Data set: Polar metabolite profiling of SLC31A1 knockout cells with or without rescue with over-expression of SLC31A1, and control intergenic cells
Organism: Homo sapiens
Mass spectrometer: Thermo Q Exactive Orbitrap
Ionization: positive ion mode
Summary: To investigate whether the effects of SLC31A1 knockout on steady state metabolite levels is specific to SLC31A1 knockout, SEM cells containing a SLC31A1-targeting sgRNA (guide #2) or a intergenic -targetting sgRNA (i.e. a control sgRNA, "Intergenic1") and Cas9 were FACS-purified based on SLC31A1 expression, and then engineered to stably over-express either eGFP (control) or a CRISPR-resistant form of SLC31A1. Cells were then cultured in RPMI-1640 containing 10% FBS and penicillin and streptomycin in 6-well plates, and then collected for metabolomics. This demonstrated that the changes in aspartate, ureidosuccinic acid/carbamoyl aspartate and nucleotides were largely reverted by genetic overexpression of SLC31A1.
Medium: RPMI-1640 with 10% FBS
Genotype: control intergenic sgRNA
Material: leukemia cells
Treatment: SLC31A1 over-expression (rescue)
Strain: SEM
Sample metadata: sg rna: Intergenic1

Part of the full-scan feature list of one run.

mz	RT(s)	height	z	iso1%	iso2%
73.076	613	4.1e6	-	-	-
166.071	620	7.0e7	1	6	-
608.090	620	7.3e6	1	18	5
204.087	620	4.0e6	1	8	-
147.076	625	4.2e6	1	5	-
263.124	646	4.7e6	1	11	-
184.073	652	1.2e8	1	5	1
130.050	652	1.6e7	1	5	-
258.110	652	9.4e6	-	-	-
132.102	654	5.3e6	-	-	-
188.176	654	4.2e6	-	-	-
98.071	662	8.2e6	-	-	-
85.076	663	4.7e6	-	-	-
508.004	666	4.8e7	1	12	3
529.972	666	1.1e7	1	23	16
571.000	666	8.8e6	1	25	13
136.062	670	1.3e7	1	5	-
87.092	670	4.8e6	-	-	-
111.092	670	4.8e6	-	-	-
98.071	671	9.7e6	-	-	-
140.082	689	6.6e6	1	6	-
305.098	689	3.9e6	1	11	-
87.092	700	4.3e6	-	-	-
284.070	702	5.7e6	1	10	4
74.096	705	9.9e6	-	-	-
613.160	720	5.1e6	1	24	9
74.097	722	8.9e6	-	-	-
83.060	722	6.9e6	1	5	-
124.087	726	2.4e7	1	7	-
98.071	728	2.2e7	1	4	-
148.060	730	2.0e7	1	6	-
74.096	730	1.1e7	-	-	-
73.076	730	5.3e6	-	-	-
502.003	731	6.1e6	1	12	3
484.976	731	6.1e6	1	13	4
130.159	733	4.7e6	-	-	-
87.092	734	6.0e6	1	4	-
85.076	734	4.4e6	-	-	-
184.073	739	2.3e8	1	5	1
148.060	739	5.9e7	1	5	1
212.095	739	4.0e7	1	9	5
130.050	739	2.8e7	1	6	-
147.076	739	1.9e7	1	5	6
112.087	739	1.4e7	1	5	-
171.113	739	1.3e7	1	7	-
73.076	739	1.3e7	-	-	-
136.062	739	1.3e7	1	6	26
118.086	739	1.2e7	1	5	-
104.107	739	1.1e7	-	-	-
258.110	739	9.6e6	-	-	-
505.070	739	8.3e6	-	-	-
140.082	739	6.4e6	-	-	-
298.097	739	6.4e6	-	-	-
137.082	739	6.3e6	-	-	-
111.092	739	5.4e6	1	6	14
104.071	739	5.0e6	-	-	-
156.077	739	4.7e6	-	-	-
102.066	739	4.6e6	-	-	-
97.076	739	4.3e6	-	-	-
86.096	739	4.2e6	1	7	-
117.066	739	4.1e6	-	-	-
155.093	739	4.0e6	-	-	-
101.071	739	4.0e6	-	-	-
154.097	739	4.0e6	-	-	-
110.071	739	3.8e6	-	-	-
148.060	749	8.2e6	1	5	-
483.993	749	4.5e6	1	10	4
124.087	752	3.5e7	1	7	-
98.071	752	1.2e7	1	10	-
87.092	752	5.3e6	-	-	-
85.076	752	4.9e6	-	-	-
284.070	754	7.4e6	1	10	4
130.050	755	1.1e7	1	5	-
147.076	755	7.0e6	-	-	-
74.096	757	8.1e6	-	-	-
86.096	757	4.6e6	-	-	-
130.050	762	1.2e7	1	6	-
124.087	764	2.3e7	1	6	-
284.070	764	5.7e6	-	-	-
116.071	767	4.8e6	1	6	2
133.097	767	4.6e6	1	6	-
98.071	770	4.6e6	-	-	-
184.073	781	2.1e7	1	6	-
148.060	781	9.7e6	1	5	-
147.076	781	8.7e6	1	5	-
130.050	781	7.5e6	1	5	-
523.999	786	6.1e6	1	12	3
124.087	788	3.8e7	1	7	-
74.097	796	6.9e6	-	-	-
74.096	819	1.2e7	-	-	-
74.096	829	7.3e6	-	-	-
665.129	832	4.6e6	1	24	8
344.059	833	4.6e7	1	12	2
322.077	833	4.0e7	1	11	2
367.135	833	1.8e7	1	14	3
360.033	833	5.9e6	1	12	6
132.102	837	9.2e6	1	6	-
74.096	838	9.9e6	-	-	-
155.127	866	7.9e6	-	-	-
147.113	866	5.6e6	1	6	1
175.119	917	2.6e8	1	7	-
74.096	917	7.0e6	-	-	-
185.127	926	5.2e7	-	-	-
130.098	933	5.1e6	1	5	-
74.096	954	7.2e6	-	-	-
118.086	969	5.6e6	-	-	-
74.097	972	5.3e6	-	-	-
132.102	987	8.8e6	-	-	-
74.096	991	6.5e6	-	-	-
74.096	1009	6.4e6	-	-	-
74.097	1018	5.5e6	-	-	-
74.096	1029	6.4e6	-	-	-
74.097	1052	7.1e6	-	-	-
118.086	1070	5.0e6	-	-	-
74.096	1080	6.1e6	-	-	-
132.102	1086	7.9e6	-	-	-
74.096	1090	6.4e6	-	-	-
136.062	1124	5.9e6	1	5	-
118.086	1126	4.8e6	-	-	-
74.096	1162	6.4e6	-	-	-
74.096	1168	5.8e6	-	-	-
128.953	1171	5.6e7	-	-	-
74.096	1173	5.7e6	-	-	-
128.948	1187	4.1e6	-	-	-
